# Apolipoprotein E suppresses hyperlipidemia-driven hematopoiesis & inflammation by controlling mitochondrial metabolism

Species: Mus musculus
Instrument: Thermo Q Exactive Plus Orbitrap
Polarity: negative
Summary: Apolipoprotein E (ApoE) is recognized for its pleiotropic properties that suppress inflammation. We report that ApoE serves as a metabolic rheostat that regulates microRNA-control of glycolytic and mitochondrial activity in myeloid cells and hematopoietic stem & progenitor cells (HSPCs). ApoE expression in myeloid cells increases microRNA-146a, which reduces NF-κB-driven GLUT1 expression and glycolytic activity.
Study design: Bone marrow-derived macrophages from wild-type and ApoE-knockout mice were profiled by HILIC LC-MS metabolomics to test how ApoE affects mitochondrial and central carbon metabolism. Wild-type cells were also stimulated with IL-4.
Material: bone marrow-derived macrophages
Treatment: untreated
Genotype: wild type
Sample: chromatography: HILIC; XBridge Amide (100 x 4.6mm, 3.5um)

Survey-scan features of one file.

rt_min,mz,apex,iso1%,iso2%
8.19,251.106,5.3e5,-,-
8.19,273.135,3.7e5,-,-
8.19,176.981,3.6e5,-,-
8.19,203.093,3.4e5,-,-
8.19,170.834,3.3e5,-,-
8.19,180.044,3.0e5,-,-
8.19,158.046,3.0e5,-,-
8.19,131.957,2.2e5,-,-
8.19,301.130,1.6e5,-,-
8.19,253.103,1.6e5,-,-
8.19,192.067,1.6e5,-,-
8.19,156.866,1.5e5,-,-
8.19,252.979,1.3e5,-,-
8.19,273.057,1.3e5,-,-
8.19,300.068,1.3e5,-,-
8.19,261.098,1.3e5,-,-
8.19,362.102,1.3e5,-,-
8.19,227.093,1.3e5,-,-
8.19,197.059,1.2e5,-,-
8.19,371.105,1.2e5,-,-
8.19,263.114,1.1e5,-,-
8.19,86.025,1.1e5,-,-
8.19,241.108,9.7e4,-,-
8.19,127.982,9.3e4,-,-
8.19,207.067,8.4e4,-,-
8.19,277.096,8.4e4,-,-
8.19,199.019,8.2e4,-,-
8.19,251.056,8.1e4,-,-
8.19,102.056,7.7e4,-,-
8.22,257.140,7.8e5,13,-
8.22,192.959,7.2e5,-,-
8.22,259.119,6.0e5,-,-
8.22,245.103,4.9e5,-,-
8.22,201.802,4.6e5,-,-
8.22,217.072,4.5e5,-,-
8.22,271.155,4.4e5,-,-
8.22,275.036,4.2e5,-,-
8.22,131.072,4.2e5,-,-
8.22,201.077,3.4e5,-,-
8.22,257.103,3.2e5,-,-
8.22,249.041,3.2e5,-,-
8.22,245.140,3.1e5,-,-
8.22,149.061,3.0e5,-,-
8.22,218.893,3.0e5,-,-
8.22,172.843,3.0e5,-,-
8.22,243.124,2.9e5,-,-
8.22,203.056,2.8e5,-,-
8.22,116.929,2.8e5,-,-
8.22,281.001,2.8e5,-,-
8.22,255.124,2.8e5,-,-
8.22,287.114,2.7e5,-,-
8.22,159.103,2.6e5,-,-
8.22,235.061,2.5e5,-,-
8.22,193.816,2.4e5,-,-
8.22,157.863,2.2e5,-,-
8.22,170.046,2.1e5,-,-
8.22,317.125,2.1e5,-,-
8.22,168.837,1.9e5,-,-
8.22,289.130,1.9e5,-,-
8.22,174.004,1.9e5,-,-
8.22,220.890,1.9e5,-,-
8.22,213.017,1.9e5,-,-
8.22,129.092,1.8e5,-,-
8.22,243.046,1.8e5,-,-
8.22,219.088,1.8e5,-,-
8.22,128.011,1.8e5,-,-
8.22,326.125,1.7e5,-,-
8.22,271.041,1.7e5,-,-
8.22,231.124,1.6e5,-,-
8.22,127.015,1.5e5,-,-
8.22,217.108,1.5e5,-,-
8.22,168.858,1.4e5,-,-
8.22,174.903,1.4e5,-,-
8.22,127.040,1.4e5,-,-
8.22,178.979,1.4e5,-,-
8.22,259.041,1.4e5,-,-
8.22,227.056,1.4e5,-,-
8.22,213.077,1.4e5,-,-
8.22,150.887,1.3e5,-,-
8.22,275.114,1.3e5,-,-
8.22,95.994,1.3e5,-,-
8.22,236.953,1.3e5,-,-
8.22,151.061,1.3e5,-,-
8.22,122.976,1.2e5,-,-
8.22,211.028,1.2e5,-,-
8.22,327.068,1.2e5,-,-
8.22,303.145,1.1e5,-,-
8.22,342.079,1.1e5,-,-
8.22,221.082,1.1e5,-,-
8.22,331.177,1.0e5,-,-
8.22,188.952,1.0e5,-,-
8.22,127.077,9.9e4,-,-
8.22,245.067,9.5e4,-,-
8.22,213.114,9.0e4,-,-
8.22,239.129,8.9e4,-,-
8.22,61.990,8.8e4,-,-
8.22,223.065,8.0e4,-,-
8.22,153.020,7.5e4,-,-
8.22,113.061,7.2e4,-,-
8.24,132.900,8.0e5,-,-
8.24,137.892,6.3e5,-,-
8.24,83.025,5.5e5,-,-
8.24,243.028,5.2e5,-,-
8.24,126.905,4.3e5,-,-
8.24,193.051,3.9e5,-,-
8.24,185.082,3.8e5,-,-
8.24,135.971,3.4e5,-,-
8.24,174.840,3.2e5,-,-
8.24,229.072,3.1e5,-,-
8.24,72.993,2.9e5,-,-
8.24,173.046,2.2e5,-,-
8.24,190.971,2.2e5,-,-
8.24,269.103,2.1e5,-,-
8.24,152.049,1.9e5,-,-
8.24,192.968,1.8e5,-,-
8.24,273.098,1.6e5,-,-
8.24,138.890,1.5e5,-,-
8.24,271.119,1.5e5,-,-
8.24,255.088,1.4e5,-,-
8.24,100.004,1.4e5,-,-
8.24,118.051,1.3e5,-,-
8.24,103.004,1.3e5,-,-
8.24,284.042,1.2e5,-,-
8.24,188.982,1.2e5,-,-
8.24,398.105,1.1e5,-,-
8.24,227.129,9.7e4,-,-
8.24,128.042,9.1e4,-,-
8.24,166.028,8.0e4,-,-
8.24,325.078,7.5e4,-,-
8.27,137.036,7.1e5,-,-
8.27,117.056,4.5e5,-,-
8.27,88.004,4.1e5,-,-
8.27,98.967,3.4e5,-,-
8.27,134.898,3.3e5,-,-
8.27,156.067,3.0e5,-,-
8.27,283.030,1.8e5,-,-
8.27,221.046,1.7e5,-,-
8.27,214.918,1.4e5,-,-
8.27,319.008,1.2e5,-,-
8.27,438.135,1.2e5,-,-
8.27,183.067,1.2e5,-,-
8.27,175.025,1.1e5,-,-
8.27,134.976,9.4e4,-,-
8.27,202.117,9.1e4,-,-
8.27,114.921,8.7e4,-,-
8.27,391.978,7.1e4,-,-
8.27,89.417,5.8e4,-,-
8.30,142.051,1.2e6,9,-
8.30,96.970,9.9e5,-,-
8.30,133.052,4.8e5,-,-
8.30,242.052,2.6e5,-,-
8.30,248.973,1.4e5,-,-
8.30,205.053,9.9e4,-,-
8.30,198.809,9.6e4,-,-
8.33,201.026,4.0e5,-,-
8.33,367.106,3.2e5,-,-
8.33,158.939,1.5e5,-,-
8.33,215.150,1.5e5,-,-
8.33,214.914,9.9e4,-,-
8.33,366.110,7.7e4,-,-
8.35,123.902,6.1e5,-,-
8.35,215.025,3.0e5,67,-
8.35,125.900,2.2e5,-,-
8.35,110.025,1.1e5,-,-
8.35,138.988,1.0e5,-,-
8.38,360.131,8.6e5,-,-
8.38,217.003,6.2e5,-,-
8.38,216.043,4.7e5,-,-
8.38,238.025,1.2e5,-,-
8.38,77.016,8.5e4,-,-
8.38,118.030,8.1e4,-,-
8.38,149.995,7.4e4,-,-
8.38,136.991,7.3e4,-,-
8.41,254.107,4.1e5,-,-
8.41,143.072,2.1e5,-,-
8.41,157.087,2.0e5,-,-
8.41,134.047,2.0e5,-,-
8.41,218.040,1.8e5,-,-
8.41,204.044,1.1e5,-,-
8.41,262.070,9.9e4,-,-
8.41,160.912,8.7e4,-,-
8.41,290.936,8.1e4,-,-
8.44,101.024,1.0e6,-,-
8.44,239.077,8.8e5,10,-
8.44,168.067,7.9e5,-,-
8.44,313.010,2.5e5,-,-
8.44,85.030,2.2e5,-,-
8.44,146.083,1.9e5,-,-
8.44,125.025,1.2e5,-,-
8.44,114.936,1.1e5,-,-
8.44,245.044,1.0e5,-,-
8.44,315.007,1.0e5,-,-
8.46,158.910,5.2e5,-,-
8.46,337.055,3.9e5,-,-
8.46,263.097,3.6e5,-,-
8.46,277.033,3.3e5,-,-
8.46,132.940,2.5e5,-,-
8.46,271.107,2.3e5,-,-
8.46,218.023,1.9e5,-,-
8.46,88.994,1.9e5,-,-
8.46,329.930,1.6e5,-,-
8.46,156.967,1.6e5,-,-
8.46,314.981,1.4e5,-,-
8.46,410.988,1.0e5,-,-
8.46,386.943,6.5e4,-,-
8.49,122.025,2.0e5,-,-
8.49,160.908,1.8e5,-,-
8.49,116.026,1.8e5,-,-
8.49,110.895,1.7e5,-,-
8.49,134.938,1.5e5,-,-
8.49,353.974,1.5e5,-,-
8.49,363.912,1.1e5,-,-
8.49,375.011,9.7e4,-,-
8.49,106.041,9.4e4,-,-
8.49,451.952,8.1e4,-,-
8.49,263.937,7.9e4,-,-
8.49,128.075,5.5e4,-,-
8.52,184.832,9.0e5,-,-
8.52,164.954,8.1e5,-,-
8.52,118.931,7.8e5,-,-
8.52,115.040,7.6e5,-,-
8.52,182.835,7.5e5,-,-
8.52,280.812,5.2e5,-,-
8.52,208.876,4.7e5,-,-
8.52,135.921,4.5e5,-,-
8.52,89.112,3.8e5,-,-
8.52,380.787,3.8e5,-,-
8.52,171.103,3.7e5,-,-
8.52,132.941,3.7e5,-,-
8.52,114.894,3.4e5,-,-
8.52,378.789,3.1e5,-,-
8.52,351.977,2.6e5,-,-
8.52,132.786,2.6e5,-,-
8.52,258.765,2.3e5,-,-
8.52,284.807,2.3e5,-,-
8.52,382.784,2.0e5,-,-
8.52,327.932,1.9e5,-,-
8.52,116.067,1.8e5,-,-
8.52,201.968,1.7e5,-,-
8.52,314.885,1.6e5,-,-
8.52,449.954,1.6e5,-,-
8.52,204.020,1.5e5,-,-
8.52,210.874,1.4e5,-,-
8.52,132.890,1.4e5,-,-
8.52,256.768,1.3e5,-,-
8.52,356.742,1.3e5,-,-
8.52,115.941,1.3e5,-,-
8.52,185.119,1.3e5,-,-
8.52,435.032,1.2e5,-,-
8.52,168.991,1.2e5,-,-
8.52,160.942,1.2e5,-,-
8.52,576.742,1.1e5,-,-
8.52,157.911,8.3e4,-,-
8.52,156.079,7.5e4,-,-
8.52,203.965,6.9e4,-,-
8.55,402.834,1.2e6,-,-
8.55,404.831,9.8e5,-,-
8.55,157.196,8.5e5,-,-
8.55,410.004,7.8e5,13,19
8.55,282.809,5.9e5,-,-
8.55,156.788,5.4e5,-,-
8.55,500.811,5.2e5,-,-
8.55,308.851,4.5e5,-,-
8.55,156.918,4.5e5,-,-
8.55,131.091,4.2e5,-,-
8.55,376.022,4.2e5,-,-
8.55,159.965,4.1e5,-,-
8.55,624.833,4.0e5,-,-
8.55,385.959,3.9e5,-,-
8.55,430.874,3.6e5,-,-
8.55,173.118,3.6e5,-,-
8.55,406.829,3.6e5,-,-
8.55,600.786,3.5e5,-,-
8.55,186.829,3.5e5,-,-
8.55,156.936,3.3e5,-,-
8.55,156.969,2.9e5,-,-
8.55,157.002,2.9e5,-,-
8.55,120.928,2.6e5,-,-
8.55,108.906,2.3e5,-,-
8.55,108.898,2.2e5,-,-
8.55,483.936,2.0e5,-,-
8.55,473.998,2.0e5,-,-
8.55,88.938,1.9e5,-,-
8.55,108.899,1.9e5,-,-
8.55,387.957,1.8e5,-,-
8.55,478.764,1.7e5,-,-
8.55,110.903,1.6e5,-,-
8.55,698.767,1.6e5,-,-
8.55,137.918,1.5e5,-,-
8.55,114.921,1.4e5,-,-
8.55,696.770,1.3e5,-,-
8.55,412.958,1.3e5,-,-
8.55,97.977,1.3e5,-,-
8.55,156.586,1.2e5,-,-
8.55,818.791,1.2e5,-,-
8.55,581.915,1.2e5,-,-
8.55,552.895,1.2e5,-,-
8.55,361.914,1.2e5,-,-
8.55,260.762,1.2e5,-,-
8.55,108.785,1.1e5,-,-
8.55,260.934,1.0e5,-,-
8.55,394.030,1.0e5,-,-
8.55,316.000,1.0e5,-,-
8.55,199.134,9.9e4,-,-
8.55,108.944,8.8e4,-,-
8.55,578.740,8.4e4,-,-
8.55,110.943,8.3e4,-,-
8.55,108.871,8.1e4,-,-
8.55,360.909,8.0e4,-,-
8.55,134.986,7.6e4,-,-
8.55,480.761,6.3e4,-,-
8.57,312.026,8.6e5,-,-
8.57,646.879,6.1e5,17,49
8.57,157.000,5.1e5,-,-
8.57,332.896,4.9e5,-,-
8.57,622.835,4.5e5,-,-
8.57,502.808,4.2e5,-,-
8.57,507.980,3.8e5,-,-
8.57,287.982,2.7e5,-,-
8.57,338.930,2.5e5,-,-
8.57,228.065,2.5e5,-,-
8.57,112.923,2.4e5,-,-
8.57,720.813,2.4e5,-,-
8.57,744.858,2.1e5,-,-
8.57,598.789,2.1e5,-,-
8.57,226.013,1.9e5,-,-
8.57,244.060,1.7e5,-,-
8.57,184.986,1.6e5,-,-
8.57,605.958,1.6e5,-,-
8.57,240.952,1.6e5,-,-
8.57,356.942,1.3e5,-,-
8.57,626.831,1.3e5,-,-
8.57,358.912,1.2e5,-,-
8.57,108.908,9.2e4,-,-
8.57,143.971,8.8e4,-,-
8.57,169.087,7.6e4,-,-
8.57,119.926,6.9e4,-,-
8.57,108.872,6.4e4,-,-
8.57,139.051,5.9e4,-,-
8.60,148.942,8.2e5,-,-
8.60,206.879,7.7e5,-,-
8.60,156.785,6.6e5,-,-
8.60,132.941,3.7e5,-,-
8.60,382.956,2.2e5,-,-
8.60,284.979,2.1e5,-,-
8.60,116.076,2.0e5,-,-
8.60,234.919,1.9e5,-,-
8.60,504.806,1.9e5,-,-
8.60,108.906,1.8e5,-,-
8.60,144.974,1.7e5,-,-
8.60,267.091,1.7e5,-,-
8.60,476.766,1.7e5,-,-
8.60,528.850,1.6e5,-,-
8.60,746.857,1.5e5,-,-
8.60,132.906,1.3e5,-,-
8.60,92.026,1.2e5,-,-
8.60,314.025,1.2e5,-,-
8.60,289.979,1.1e5,-,-
8.60,221.067,1.0e5,-,-
8.60,116.106,9.1e4,-,-
8.60,316.883,8.5e4,-,-
8.60,194.000,8.5e4,-,-
8.60,112.983,7.5e4,-,-
8.60,177.093,7.2e4,-,-
8.63,156.986,1.0e6,-,-
8.63,156.913,9.5e5,-,-
8.63,156.982,5.1e5,-,-
8.63,156.980,4.2e5,-,-
8.63,164.072,4.2e5,-,-
8.63,157.064,4.2e5,31,-
8.63,156.939,3.9e5,-,-
8.63,132.942,3.2e5,-,-
8.63,157.014,2.9e5,-,-
8.63,157.004,2.8e5,-,-
8.63,150.939,2.4e5,-,-
8.63,722.811,2.1e5,-,-
8.63,217.012,1.9e5,-,-
8.63,156.977,1.9e5,-,-
8.63,126.020,1.8e5,-,-
8.63,454.919,1.4e5,-,-
8.63,436.907,1.2e5,-,-
8.63,174.984,1.1e5,-,-
8.63,120.035,1.0e5,-,-
8.63,186.018,1.0e5,-,-
8.63,116.118,8.8e4,-,-
8.63,132.964,8.7e4,-,-
8.63,199.171,8.5e4,-,-
8.63,126.056,8.3e4,-,-
8.63,136.948,7.4e4,-,-
8.63,396.980,6.7e4,-,-
8.63,724.810,6.0e4,-,-
8.66,199.937,6.7e5,-,-
8.66,303.049,4.1e5,-,-
8.66,135.045,3.8e5,-,-
8.66,133.053,3.4e5,-,-
8.66,215.016,3.3e5,-,-
8.66,292.140,1.8e5,-,-
8.68,410.905,7.4e5,-,-
8.68,314.924,7.2e5,-,-
8.68,216.947,5.6e5,-,-
